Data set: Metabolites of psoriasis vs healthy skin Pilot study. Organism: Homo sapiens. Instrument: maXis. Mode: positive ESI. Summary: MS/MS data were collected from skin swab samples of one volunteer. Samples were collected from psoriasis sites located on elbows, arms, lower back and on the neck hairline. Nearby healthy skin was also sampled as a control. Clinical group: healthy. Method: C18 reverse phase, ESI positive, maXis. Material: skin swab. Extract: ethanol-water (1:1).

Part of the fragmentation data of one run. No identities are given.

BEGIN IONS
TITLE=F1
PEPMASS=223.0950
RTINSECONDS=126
107.0842 21
113.0697 7
118.0897 31
121.1007 26
129.1090 18
141.9523 27
155.1147 16
159.0062 21
159.9753 25
161.0129 20
167.0803 22
169.0803 26
182.9865 33
187.0945 26
191.0320 8
209.0188 21
215.1272 24
223.0932 100
END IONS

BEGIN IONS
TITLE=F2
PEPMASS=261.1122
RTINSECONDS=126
92.0240 40
99.0491 39
130.0345 51
132.0827 45
151.1199 51
158.1151 31
161.0987 46
167.1034 38
188.0706 44
189.1299 33
205.0958 34
207.1405 36
225.1461 50
227.1611 77
235.1308 42
243.1326 34
245.1102 43
261.1096 100
END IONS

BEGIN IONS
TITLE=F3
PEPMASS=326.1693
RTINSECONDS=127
137.0987 44
141.0962 49
166.0950 39
175.0411 32
178.1717 42
207.1491 39
217.0939 42
232.1620 49
236.1745 35
252.1387 33
265.1489 35
267.2583 36
280.1581 89
288.1486 36
288.2228 33
291.1395 33
324.2625 34
326.1676 100
END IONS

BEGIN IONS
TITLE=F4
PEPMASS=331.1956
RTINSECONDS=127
105.0328 21
120.0769 19
130.1637 27
144.9955 16
149.0614 100
150.0624 19
150.0855 24
167.0712 20
173.1238 26
175.1200 20
207.1348 16
215.0251 16
267.0893 16
289.1247 24
313.1545 26
315.2159 20
329.2033 24
331.1977 33
END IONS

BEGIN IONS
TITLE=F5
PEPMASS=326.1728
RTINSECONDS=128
110.0691 31
114.0909 29
119.0292 50
127.1176 43
182.9909 26
188.0624 34
252.9190 36
253.1594 44
268.0877 29
268.1560 28
272.1226 35
277.2195 27
280.1644 31
280.1876 23
290.2852 34
301.0939 35
309.2373 42
326.1720 100
END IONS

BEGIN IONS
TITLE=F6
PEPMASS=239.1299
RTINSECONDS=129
99.0412 44
105.0358 73
142.1727 5
151.0759 38
163.0750 100
186.9708 32
195.2035 58
203.1316 32
214.9114 32
222.1494 18
239.1271 36
END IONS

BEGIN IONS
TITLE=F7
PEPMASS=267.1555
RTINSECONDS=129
99.0431 24
131.0907 27
176.1053 30
179.0272 17
187.0768 20
198.1196 30
227.2330 21
229.9953 29
248.1488 20
249.1143 24
250.1131 24
250.1760 26
267.1585 100
END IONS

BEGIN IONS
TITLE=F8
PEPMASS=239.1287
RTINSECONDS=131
105.0307 80
113.0570 37
121.0701 55
163.0731 86
164.0797 42
175.1148 32
190.0085 23
193.1618 41
195.1146 37
197.1274 30
198.0804 29
211.0961 38
216.9885 58
223.0094 29
239.1247 100
END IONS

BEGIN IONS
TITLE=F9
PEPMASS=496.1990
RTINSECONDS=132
88.1131 48
133.0453 100
136.0764 54
161.0608 55
165.1254 59
170.0577 50
185.0824 96
209.0804 67
223.0926 49
229.1007 56
235.0150 46
252.1008 61
254.1060 55
277.1201 46
279.1425 59
329.1239 53
377.0643 48
488.2124 64
END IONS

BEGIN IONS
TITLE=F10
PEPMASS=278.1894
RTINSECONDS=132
101.0574 60
120.0813 66
123.0754 50
149.0206 57
166.0847 100
167.1085 50
168.1896 55
186.0640 54
187.1176 52
191.1474 36
207.1335 60
219.0608 39
225.1520 41
231.1151 37
235.0896 58
251.1453 40
259.0608 39
276.0721 44
END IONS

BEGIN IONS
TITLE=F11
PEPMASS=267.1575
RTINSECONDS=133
120.0812 38
121.1029 30
139.0375 26
148.0128 35
174.0955 40
185.1161 40
202.1072 34
202.9531 29
217.0353 56
223.0836 42
225.0715 51
231.0154 35
233.0503 38
233.1141 27
233.1535 57
249.1442 47
265.1338 25
267.1548 100
END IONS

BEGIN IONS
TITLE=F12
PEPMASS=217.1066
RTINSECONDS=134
86.0945 42
97.1039 43
105.0348 56
115.1401 32
125.0948 51
129.1021 37
143.0653 27
143.0867 64
162.0083 36
168.0890 45
173.0583 51
173.0845 45
183.1046 56
183.2033 19
189.1189 58
198.1587 43
199.0972 46
217.1039 100
END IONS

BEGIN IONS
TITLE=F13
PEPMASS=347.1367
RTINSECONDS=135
118.0897 23
125.0961 21
149.0983 46
153.0577 23
157.0270 19
166.0642 24
169.0621 24
172.1312 23
183.0823 19
185.0816 100
186.0861 20
215.1084 19
237.0888 22
239.1687 20
303.1809 19
327.0965 21
331.0164 22
345.3020 24
END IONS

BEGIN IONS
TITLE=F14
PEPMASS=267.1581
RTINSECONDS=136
95.0831 28
124.0898 24
129.1089 26
133.0876 29
136.0764 26
163.1540 24
173.1499 24
185.9284 24
202.8766 30
209.1280 34
221.0721 28
228.0398 27
231.1165 26
249.1099 32
249.1519 23
251.1579 22
251.1989 22
267.1557 100
END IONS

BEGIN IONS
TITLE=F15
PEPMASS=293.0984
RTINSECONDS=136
82.0266 30
101.0574 37
118.0854 30
120.0812 35
121.0679 38
132.0644 31
136.0771 35
137.0917 38
151.1150 35
160.0569 35
189.0603 35
232.1287 39
240.1289 45
245.1454 32
258.1369 26
262.1030 26
275.2601 25
293.0999 100
END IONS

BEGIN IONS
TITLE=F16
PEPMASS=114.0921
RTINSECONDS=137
85.0646 33
114.0910 100
END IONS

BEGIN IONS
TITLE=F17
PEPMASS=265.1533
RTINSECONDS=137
97.0295 97
115.0740 95
120.0878 58
123.0799 100
149.0983 100
153.0936 83
166.0694 77
171.1194 85
175.0727 83
197.8706 89
213.1172 62
218.8108 77
222.0279 71
225.0506 77
231.0940 56
247.2009 42
249.1100 97
249.1502 95
END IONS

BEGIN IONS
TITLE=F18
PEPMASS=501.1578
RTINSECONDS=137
137.0640 45
153.0444 43
158.1125 35
171.0245 32
175.0227 31
181.0518 31
199.0581 34
261.1063 30
262.1706 30
267.0579 32
282.1298 30
289.2092 34
297.1541 31
298.7940 44
328.0141 36
442.1390 37
498.7581 33
501.1609 100
END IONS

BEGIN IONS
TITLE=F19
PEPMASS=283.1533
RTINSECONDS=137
129.0931 25
155.1073 31
159.1190 30
167.1060 22
205.1198 29
214.1427 25
223.0956 20
234.0682 26
239.1473 30
243.1326 30
247.1728 30
255.1020 19
259.0256 30
265.1597 37
266.2583 29
268.1072 27
281.1656 29
283.1509 100
END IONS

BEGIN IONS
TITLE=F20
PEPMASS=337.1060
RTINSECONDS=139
107.1006 27
131.0907 29
137.0576 34
175.1200 24
208.1087 33
221.1165 20
232.1136 22
259.1664 28
263.0533 22
284.0899 33
301.1594 21
304.1406 22
306.6976 35
309.1429 26
318.1025 28
335.1016 23
335.1307 29
337.1052 100
END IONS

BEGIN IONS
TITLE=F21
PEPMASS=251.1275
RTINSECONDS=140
110.0691 20
119.0856 21
120.0835 33
121.0351 33
153.1404 23
154.0618 30
161.0786 24
164.1103 32
179.1177 22
211.1453 20
214.1137 20
217.1060 27
219.0992 23
230.1160 26
235.1169 20
235.2437 29
249.1520 22
251.1258 100
END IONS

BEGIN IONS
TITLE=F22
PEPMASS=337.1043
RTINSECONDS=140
95.0851 57
162.0742 33
169.1191 41
172.0478 59
190.0743 43
213.1084 32
217.0354 39
228.1059 28
263.1050 29
272.8545 39
274.3013 26
298.8972 29
303.1049 40
303.1361 39
310.1260 38
321.2055 46
335.1090 34
337.1010 100
END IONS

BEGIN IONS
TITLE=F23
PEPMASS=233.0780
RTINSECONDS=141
97.1001 24
100.0766 22
111.0459 36
115.0996 25
133.8272 18
145.0649 22
148.9212 23
151.0784 22
155.0705 39
156.0694 23
173.0884 39
182.1314 22
183.9145 23
216.1665 28
217.1070 66
217.1643 24
218.1057 20
233.0772 100
END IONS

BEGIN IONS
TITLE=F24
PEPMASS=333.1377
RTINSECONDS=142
105.0337 33
113.0655 31
116.0721 31
137.0581 85
147.0880 35
149.0596 100
149.0886 35
158.1101 44
161.0634 42
167.0707 73
168.0762 35
175.0780 34
188.0707 63
238.1063 42
260.1499 39
264.1346 33
283.0923 35
300.1909 31
END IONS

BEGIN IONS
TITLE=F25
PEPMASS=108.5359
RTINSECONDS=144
87.0044 30
89.5089 35
96.0100 24
97.5125 26
98.5107 100
END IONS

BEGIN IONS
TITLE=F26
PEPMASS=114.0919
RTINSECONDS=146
80.0757 21
97.0608 22
114.0946 100
END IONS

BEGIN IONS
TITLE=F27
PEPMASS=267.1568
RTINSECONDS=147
125.0660 91
133.0646 93
137.0986 100
163.1133 72
165.0537 84
169.1111 94
187.0794 84
187.1229 85
195.0784 75
208.0999 62
213.1169 74
223.1963 62
227.2028 72
231.1180 68
233.1807 68
249.1150 79
249.1486 74
251.1987 81
END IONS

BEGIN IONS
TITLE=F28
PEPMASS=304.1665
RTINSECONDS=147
86.0981 47
88.1242 41
121.0416 51
127.0346 50
137.0265 54
157.0892 41
161.1389 45
171.1180 59
181.0891 39
188.0709 100
206.0945 50
207.1203 59
220.0681 43
225.1399 45
265.1077 40
287.1389 44
302.1708 37
304.1656 98
END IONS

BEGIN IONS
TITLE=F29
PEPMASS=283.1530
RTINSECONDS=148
113.0315 28
115.0867 36
120.0790 42
143.0914 32
179.0031 31
185.0808 32
189.0931 36
191.1006 28
194.0275 26
195.1006 28
198.8784 28
207.1003 39
228.0847 33
240.1257 36
243.1417 26
259.0340 28
265.1481 42
283.1507 100
END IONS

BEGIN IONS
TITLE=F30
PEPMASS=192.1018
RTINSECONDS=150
90.9724 36
94.0681 28
130.0617 26
132.0987 42
135.1158 23
157.1192 32
166.0873 34
188.9221 32
192.1057 100
END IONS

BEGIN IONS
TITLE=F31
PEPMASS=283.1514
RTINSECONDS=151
115.0825 16
120.0769 18
131.0498 15
166.0975 23
195.1424 22
219.1050 15
227.1161 15
237.0338 15
239.1441 18
244.1193 15
251.0918 21
254.0806 16
265.0270 17
265.1144 19
265.1392 28
266.1090 16
268.9966 18
283.1521 100
END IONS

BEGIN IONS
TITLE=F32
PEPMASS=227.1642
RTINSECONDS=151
95.0482 100
99.0471 30
123.0865 43
127.0728 39
133.1014 35
139.0797 36
149.0578 39
150.0635 32
152.1112 36
157.0968 34
163.1007 38
181.0544 36
183.0936 32
186.9925 32
189.1135 38
209.1165 32
210.9084 31
227.1620 70
END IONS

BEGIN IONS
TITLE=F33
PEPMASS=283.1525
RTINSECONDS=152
121.0263 15
125.0585 21
185.9852 15
188.9548 16
201.1191 17
205.1281 21
211.0007 29
239.1547 14
246.1298 14
249.1141 18
255.0256 19
259.1438 15
265.1439 19
267.1671 16
272.3422 27
277.0538 18
281.1320 19
283.1533 100
END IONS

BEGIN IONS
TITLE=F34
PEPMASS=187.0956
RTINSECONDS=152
81.0677 24
95.0850 21
102.0551 25
123.0820 25
125.0972 24
127.0211 23
135.0764 24
151.0724 47
151.1100 39
153.0922 31
169.0835 30
170.1157 27
171.0998 51
185.0538 41
187.0995 100
END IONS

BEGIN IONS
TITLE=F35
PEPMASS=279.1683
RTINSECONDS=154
78.0430 32
86.0956 100
115.0761 34
117.0679 49
120.0803 51
121.0875 46
123.0792 36
138.0967 45
143.0938 36
149.0974 32
152.0744 37
169.0870 36
201.0459 32
225.1436 32
242.1168 33
261.1333 40
261.1864 32
279.1673 98
END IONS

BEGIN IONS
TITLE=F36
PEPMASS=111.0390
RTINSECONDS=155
79.0208 100
87.0044 82
99.0095 90
END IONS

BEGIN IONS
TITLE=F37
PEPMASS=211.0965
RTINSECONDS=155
105.0322 100
109.0640 26
127.1109 40
147.0711 42
149.0604 90
149.0813 97
150.0636 29
162.0362 28
165.1356 26
170.0951 36
175.0937 29
181.0544 31
188.0761 39
189.1135 44
193.1591 31
194.0858 37
195.1216 61
211.0990 94
END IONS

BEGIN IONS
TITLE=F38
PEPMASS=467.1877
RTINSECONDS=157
109.0661 32
123.0446 35
140.0662 34
157.0794 34
194.0941 41
204.1217 30
212.0128 31
231.8441 28
251.1319 29
267.1544 26
273.0417 25
277.1367 32
281.1123 27
315.8021 35
326.1913 26
417.1582 26
460.2407 33
467.1927 100
END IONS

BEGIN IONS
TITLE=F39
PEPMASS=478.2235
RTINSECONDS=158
133.0528 100
137.0643 58
139.0914 55
149.0570 55
235.1125 61
235.7592 54
263.9956 56
265.1176 66
267.1569 76
267.1956 55
277.1035 55
279.1458 54
279.2155 58
355.0858 65
444.1099 57
459.2740 53
473.2320 85
476.3199 64
END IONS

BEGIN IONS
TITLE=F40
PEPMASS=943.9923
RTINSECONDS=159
285.1262 25
289.0164 25
291.0802 26
331.1684 25
395.1411 25
404.0345 31
428.2094 25
434.6715 29
456.2064 30
460.0273 29
483.1896 32
553.2559 25
573.9976 25
633.1590 30
687.0583 29
687.1000 27
829.6932 34
943.9961 100
END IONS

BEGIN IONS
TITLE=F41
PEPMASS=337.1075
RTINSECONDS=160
91.0550 88
111.0829 80
121.0306 52
149.0545 57
177.0959 56
181.0891 67
190.1153 60
227.0051 51
240.1380 77
247.1132 100
250.0775 72
252.0754 62
262.0578 55
266.1867 58
267.0924 62
296.9650 71
303.1427 52
332.0732 52
END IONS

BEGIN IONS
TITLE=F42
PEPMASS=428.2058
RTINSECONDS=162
86.0963 29
98.0661 28
104.1045 26
177.1197 24
184.0706 30
184.0923 24
217.1377 25
251.1168 28
256.1316 30
263.0757 24
277.1199 32
357.1677 29
358.1527 37
375.4368 29
410.1995 25
421.8729 29
426.2098 36
428.2001 100
END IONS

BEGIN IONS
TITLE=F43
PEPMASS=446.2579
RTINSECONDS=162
114.1014 43
119.0942 63
136.0787 65
158.1149 61
181.0944 46
203.1853 69
231.1120 47
233.0876 100
288.1821 46
309.1357 55
313.0628 43
320.0945 66
335.1705 44
342.1432 48
369.1577 54
395.1369 50
409.1974 44
429.1599 49
END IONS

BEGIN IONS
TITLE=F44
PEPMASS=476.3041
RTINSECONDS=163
109.9064 34
177.1200 41
217.8149 32
229.0404 44
239.0847 31
268.1591 35
271.1140 41
273.1136 32
285.0689 36
294.1693 32
315.1697 35
420.2167 32
459.2778 100
460.2764 31
461.2857 37
474.1360 54
474.2225 34
476.3041 97
END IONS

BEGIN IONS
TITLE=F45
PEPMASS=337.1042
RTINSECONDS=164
103.0415 35
120.0659 37
121.0394 33
139.1124 32
143.1199 38
167.0339 38
171.1154 33
178.0363 42
188.0296 44
212.0589 40
243.0952 40
245.1109 32
253.1750 36
261.0321 42
299.2028 34
311.7101 44
335.1632 37
337.1003 100
END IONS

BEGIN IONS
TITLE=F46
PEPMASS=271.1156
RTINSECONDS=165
86.9821 56
113.9656 46
125.0572 52
129.1066 42
161.1314 39
171.1207 46
190.1263 63
191.1006 37
212.1342 48
229.0194 65
230.2334 44
233.0533 50
235.0697 38
235.1307 62
247.0152 46
265.0398 56
269.1725 49
271.1145 100
END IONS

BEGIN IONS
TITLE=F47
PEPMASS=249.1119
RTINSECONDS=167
139.0750 24
141.0560 17
161.0954 19
167.0699 19
169.0801 30
170.0950 24
171.0771 17
174.0745 16
175.1305 21
184.0734 19
186.0937 25
189.0478 16
190.0659 17
194.0884 17
208.0856 23
209.0158 17
213.1082 16
249.1130 100
END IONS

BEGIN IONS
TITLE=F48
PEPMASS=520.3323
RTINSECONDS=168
78.0640 18
128.0471 19
155.0972 19
173.1288 19
181.0489 18
195.0672 17
199.0802 20
210.8793 19
218.0819 24
219.1224 18
238.0803 27
277.1099 21
279.1024 23
307.1111 100
332.9431 21
503.3106 26
504.3080 25
520.3378 20
END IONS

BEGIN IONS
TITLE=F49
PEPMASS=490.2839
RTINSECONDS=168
144.0012 48
147.0733 53
164.0718 56
178.9366 54
203.0435 56
211.0774 87
220.1064 44
238.0734 47
239.1439 54
246.1765 52
277.1397 53
278.1003 48
279.1385 100
307.1160 52
325.1404 45
340.1897 58
423.9659 45
429.1309 54
END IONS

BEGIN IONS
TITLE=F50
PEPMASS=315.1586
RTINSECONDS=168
123.0863 21
149.0607 59
165.0818 19
191.0703 18
198.0662 19
200.0857 18
205.0939 19
211.0755 100
221.0719 20
226.1133 22
226.8223 21
237.0931 40
255.1017 21
261.1466 20
274.0704 23
279.1376 68
279.1836 37
280.1440 52
END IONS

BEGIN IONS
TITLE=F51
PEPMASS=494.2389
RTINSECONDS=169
125.0971 33
131.0519 33
179.0749 33
181.0511 37
185.0808 35
189.0887 53
194.0136 38
225.0926 36
277.1384 43
279.1385 77
281.0920 33
295.1349 44
297.1526 100
315.1572 53
376.1458 32
415.6609 32
459.2044 34
494.2453 45
END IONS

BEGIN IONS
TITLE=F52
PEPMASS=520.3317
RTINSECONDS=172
90.0663 13
133.0874 20
133.0937 15
192.1187 12
219.1022 12
220.0660 28
220.0916 14
237.0947 14
238.0800 30
239.0805 13
307.1108 100
308.1182 13
353.2112 13
416.2447 12
466.2646 13
468.7662 15
503.3007 67
520.3340 79
END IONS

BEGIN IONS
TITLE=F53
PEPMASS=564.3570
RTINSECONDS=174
160.0832 33
165.0843 34
177.1127 46
197.0797 34
308.1681 35
330.2172 35
337.0911 40
341.9409 38
344.1796 35
349.1542 39
357.2314 43
395.0577 33
397.2418 43
517.1533 32
547.3281 34
547.3632 41
562.4250 37
564.3591 100
END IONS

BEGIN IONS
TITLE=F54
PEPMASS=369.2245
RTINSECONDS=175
97.1020 24
148.0514 25
153.8200 33
160.9926 26
167.0648 24
170.0587 22
191.1439 43
205.0855 26
209.1530 38
236.1387 64
261.0226 24
265.1628 23
306.1476 26
317.1847 37
341.1292 23
367.2036 33
367.2962 29
369.2255 100
END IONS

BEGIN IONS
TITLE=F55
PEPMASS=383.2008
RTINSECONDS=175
85.0261 72
131.0474 74
135.0787 69
157.1017 100
175.0489 78
175.1278 81
181.0543 89
203.0635 72
226.1404 72
231.0727 75
243.0798 76
340.2376 69
363.1594 82
363.2271 76
365.1049 74
365.1695 74
365.2949 92
383.2017 85
END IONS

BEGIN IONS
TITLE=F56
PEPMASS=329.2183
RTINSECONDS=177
93.0681 57
97.0628 53
123.0423 62
123.0776 57
137.0619 92
155.1048 100
163.0728 100
164.0567 71
177.0536 54
209.1193 97
238.0958 63
253.1181 54
257.7760 57
277.1234 57
294.1841 60
309.0799 53
311.1272 73
329.2152 85
END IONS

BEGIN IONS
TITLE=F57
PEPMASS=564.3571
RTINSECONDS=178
127.0391 48
139.0796 45
173.1315 54
181.0489 84
267.0793 45
280.1230 52
283.1656 55
301.0971 57
308.1508 45
311.1909 50
319.1242 46
319.6820 51
323.1391 58
336.1320 42
367.1780 46
547.3284 100
548.3448 44
550.3649 50
END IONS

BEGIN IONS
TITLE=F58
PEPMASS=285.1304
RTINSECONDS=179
105.0348 11
127.0862 13
147.1120 15
151.1100 17
157.0494 15
167.1059 17
191.0566 18
208.1057 13
219.1343 7
222.0485 17
244.9897 26
249.1456 9
267.1192 17
267.1633 9
267.1700 9
269.1367 14
269.1725 10
285.1331 100
END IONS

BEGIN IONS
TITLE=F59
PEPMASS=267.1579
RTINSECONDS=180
99.0437 7
111.0452 5
135.0857 6
137.0987 5
138.0477 6
146.1059 7
187.0734 5
189.1261 6
191.9150 7
209.1167 6
237.1592 6
237.1991 6
249.1142 20
249.1484 12
251.0174 6
251.1666 6
252.1671 5
267.1584 100
END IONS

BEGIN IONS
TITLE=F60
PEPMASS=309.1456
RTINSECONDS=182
99.0827 19
109.0432 22
141.0922 26
147.1169 19
175.1372 22
189.1517 23
207.0432 24
217.1496 18
220.0771 24
223.1252 22
245.1080 20
249.2555 18
252.1639 23
267.1478 18
282.0963 21
291.1733 19
303.2017 23
309.1460 100
END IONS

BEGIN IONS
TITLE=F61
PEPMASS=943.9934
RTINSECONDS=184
137.0521 32
211.1452 34
267.1217 38
387.1168 34
393.1992 56
420.1558 33
481.2095 48
488.0453 38
491.2213 36
500.1307 35
501.2027 36
510.0490 35
601.1690 38
603.2057 41
611.2715 42
709.1179 41
829.2694 41
943.9954 100
END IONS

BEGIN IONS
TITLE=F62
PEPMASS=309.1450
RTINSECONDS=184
97.0647 10
101.0554 10
121.0350 11
123.1173 11
139.0525 21
177.0774 10
197.0632 9
202.0760 10
207.1003 11
233.2233 9
263.1047 16
263.9018 9
273.1860 11
290.0717 17
291.1339 17
291.1630 9
297.1844 10
309.1444 100
END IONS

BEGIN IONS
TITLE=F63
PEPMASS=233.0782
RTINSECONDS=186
99.0431 32
123.0785 55
131.0838 34
133.1036 41
151.0795 44
152.0744 38
153.0910 31
179.1042 37
193.1617 47
197.1115 61
199.1056 38
201.0515 42
215.1328 43
215.1562 32
217.1077 100
218.1114 38
223.0746 34
233.0772 95
END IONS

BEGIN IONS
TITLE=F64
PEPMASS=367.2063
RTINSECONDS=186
141.0914 47
161.0607 41
191.1061 39
207.1361 46
208.0942 37
218.1285 39
219.1255 39
236.1438 61
245.0705 38
278.0872 39
339.1786 53
345.1394 47
347.1551 46
347.1959 60
351.2179 37
360.7081 42
365.1965 62
367.2097 100
END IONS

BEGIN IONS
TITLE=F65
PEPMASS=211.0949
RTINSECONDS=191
105.0339 8
116.8572 7
118.0335 8
123.0798 7
133.1013 7
134.0986 7
147.1120 8
149.0609 11
150.0635 14
151.1467 7
167.1033 7
171.0375 7
174.1322 9
193.0914 11
193.1596 7
195.1199 12
200.0577 8
211.0961 100
END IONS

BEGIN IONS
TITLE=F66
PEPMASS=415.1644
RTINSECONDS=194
105.0714 42
109.0661 48
175.0779 31
191.1061 34
199.1169 35
209.0507 37
227.0588 55
227.1100 31
235.1308 32
245.0697 62
263.0831 100
263.1467 36
299.2064 32
339.1311 35
363.2347 34
383.1375 31
393.1756 33
413.3339 31
END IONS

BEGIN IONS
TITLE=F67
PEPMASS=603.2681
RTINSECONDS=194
154.1357 19
209.0460 15
225.1072 14
226.9093 14
227.0566 14
245.0673 33
246.0750 18
263.0849 17
275.0687 16
317.1635 16
318.1804 16
346.2261 16
415.1641 100
416.1606 25
416.2109 17
513.8047 19
596.9067 14
601.3963 16
END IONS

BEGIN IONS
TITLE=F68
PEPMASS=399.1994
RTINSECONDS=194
121.1072 27
123.0511 30
123.0842 28
126.0640 27
133.0853 27
142.1181 30
147.0734 42
211.0943 100
237.1102 40
245.0426 29
249.0961 34
251.1232 33
261.0419 29
306.1511 27
326.1588 35
339.1933 41
383.1735 27
397.1272 31
END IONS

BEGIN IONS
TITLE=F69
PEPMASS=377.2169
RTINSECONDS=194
104.0429 29
114.0590 33
141.0890 30
153.0886 27
159.0838 27
171.1003 67
172.1070 26
177.1157 24
179.0670 31
189.1116 100
207.0946 24
221.1844 27
234.0985 28
257.0775 30
287.1707 26
369.2287 40
375.1442 26
375.2597 35
END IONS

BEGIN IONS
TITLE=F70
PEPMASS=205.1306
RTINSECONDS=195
107.0841 19
113.9655 16
153.0959 15
159.8319 17
164.0006 14
169.1189 12
171.1024 8
179.1255 8
196.1349 14
205.1315 100
END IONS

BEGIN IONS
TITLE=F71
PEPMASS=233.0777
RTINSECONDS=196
109.0992 13
129.0524 18
145.0600 16
151.0786 23
161.0961 12
163.0778 11
168.0709 16
173.0816 18
181.1292 20
192.1187 16
197.1149 11
198.1250 22
199.1449 19
205.0171 11
217.1110 33
218.1114 14
222.1433 10
233.0796 100
END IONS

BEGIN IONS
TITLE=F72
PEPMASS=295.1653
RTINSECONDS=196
97.0667 15
121.0376 20
139.0525 38
167.0365 17
177.1250 20
198.0523 24
203.1003 18
214.1251 15
231.1422 25
237.0948 22
241.0878 16
247.0007 15
274.1792 19
277.1568 46
278.1611 37
279.1988 15
293.1746 15
295.1636 100
END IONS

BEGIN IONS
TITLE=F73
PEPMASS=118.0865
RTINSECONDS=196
117.0916 14
117.9666 24
118.0859 100
118.1783 17
118.4204 19
END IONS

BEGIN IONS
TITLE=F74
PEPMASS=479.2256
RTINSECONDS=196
107.0469 100
145.0648 49
157.0967 48
185.0971 52
216.1897 50
235.1611 49
249.1549 49
264.1150 46
279.1673 51
281.1501 99
301.1247 46
313.0840 53
313.1403 49
317.1794 84
385.2649 57
416.1799 47
459.2386 50
463.1877 51
END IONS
